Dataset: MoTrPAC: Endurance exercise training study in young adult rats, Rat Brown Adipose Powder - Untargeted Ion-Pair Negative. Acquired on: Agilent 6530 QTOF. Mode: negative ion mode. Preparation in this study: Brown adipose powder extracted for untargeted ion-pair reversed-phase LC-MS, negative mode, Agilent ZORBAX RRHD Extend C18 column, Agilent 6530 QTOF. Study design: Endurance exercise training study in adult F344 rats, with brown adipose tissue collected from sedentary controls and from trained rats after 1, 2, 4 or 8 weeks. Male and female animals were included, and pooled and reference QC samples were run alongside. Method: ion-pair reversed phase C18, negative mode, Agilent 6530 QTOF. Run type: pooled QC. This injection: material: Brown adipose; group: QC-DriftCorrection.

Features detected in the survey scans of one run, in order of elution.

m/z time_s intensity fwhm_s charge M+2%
343.998 445 2.3e3 15 - -
562.986 445 2.2e3 10 - -
425.973 446 3.2e3 11 - -
237.952 446 2.9e3 16 - -
173.014 446 2.9e3 24 - -
347.016 446 2.6e3 8 - -
343.969 446 2.5e3 10 - -
507.976 446 2.3e3 13 - -
220.994 446 2.2e3 10 - -
505.001 447 8.1e3 13 1 -
516.957 447 4.8e3 11 1 55
580.986 447 4.2e3 10 - -
334.978 447 3.5e3 21 - -
587.003 447 3.2e3 10 1 -
368.988 447 2.9e3 11 - -
508.975 447 2.6e3 14 - -
540.963 447 2.4e3 8 - -
415.019 447 2.3e3 5 - -
476.965 447 2.1e3 11 - -
480.987 448 7.1e3 10 1 57
498.984 448 6.5e3 13 - -
169.013 448 5.1e3 12 - -
244.999 448 4.9e3 10 - -
450.992 448 3.8e3 13 - -
171.987 449 7.4e3 11 - -
526.976 449 2.5e3 14 - -
532.996 449 2.3e3 10 - -
491.001 449 2.3e3 10 - -
466.991 450 4.1e3 6 - -
384.987 450 3.0e3 6 - -
548.986 450 2.9e3 8 - -
115.997 450 2.6e3 6 - -
444.974 450 2.3e3 11 - -
103.005 451 6.9e3 6 - -
187.982 451 6.7e3 7 - -
189.009 451 4.9e3 6 - -
425.000 451 4.3e3 7 - -
342.997 451 3.3e3 7 - -
185.007 451 3.2e3 6 - -
436.995 451 3.1e3 11 - -
349.013 451 3.1e3 4 - -
584.976 451 2.6e3 4 - -
524.977 451 2.6e3 13 - -
213.002 451 2.5e3 5 - -
117.930 451 2.5e3 28 - -
542.974 451 2.4e3 16 - -
448.998 451 2.2e3 9 - -
355.005 452 8.6e3 6 - -
113.023 452 4.8e3 6 - -
413.083 452 4.4e3 7 - -
442.978 452 3.5e3 9 - -
464.997 452 3.3e3 6 - -
1024.008 452 2.8e3 6 - -
452.991 452 2.7e3 8 - -
360.973 452 2.6e3 10 - -
507.001 452 2.5e3 7 - -
288.988 452 2.1e3 5 - -
271.011 452 2.1e3 5 - -
339.009 453 5.5e3 7 - -
409.001 453 4.3e3 12 - -
327.001 453 3.9e3 10 - -
197.008 453 3.0e3 5 - -
160.963 453 2.8e3 6 - -
342.075 453 2.7e3 6 - -
377.000 453 2.4e3 6 - -
439.980 453 2.4e3 10 - -
311.016 454 7.1e3 10 - -
313.990 454 5.1e3 12 - -
320.093 454 4.8e3 6 - -
432.113 454 3.6e3 7 - -
435.083 454 2.6e3 10 - -
236.948 454 2.4e3 9 - -
78.961 455 4.9e3 12 - -
497.000 455 3.4e3 16 - -
348.970 455 2.5e3 13 - -
490.990 456 4.3e3 13 - -
119.948 456 3.5e3 13 - -
393.018 456 3.4e3 12 - -
483.965 456 2.2e3 26 - -
276.942 457 4.4e3 21 - -
392.966 457 4.0e3 35 - -
340.120 457 3.6e3 6 - -
215.186 457 3.3e3 16 - -
476.962 457 2.9e3 13 - -
277.124 457 2.7e3 5 - -
572.986 457 2.7e3 18 - -
546.987 457 2.6e3 12 - -
492.950 457 2.1e3 11 - -
132.925 458 8.1e3 28 - -
316.980 458 7.1e3 35 - -
374.993 458 6.8e3 17 - -
282.959 458 3.6e3 20 - -
99.927 458 3.2e3 16 - -
199.023 458 3.1e3 5 - -
545.013 458 2.8e3 30 - -
472.146 458 2.5e3 14 - -
261.030 458 2.4e3 25 - -
292.991 458 2.4e3 4 - -
188.018 458 2.2e3 23 - -
574.957 458 2.1e3 19 - -
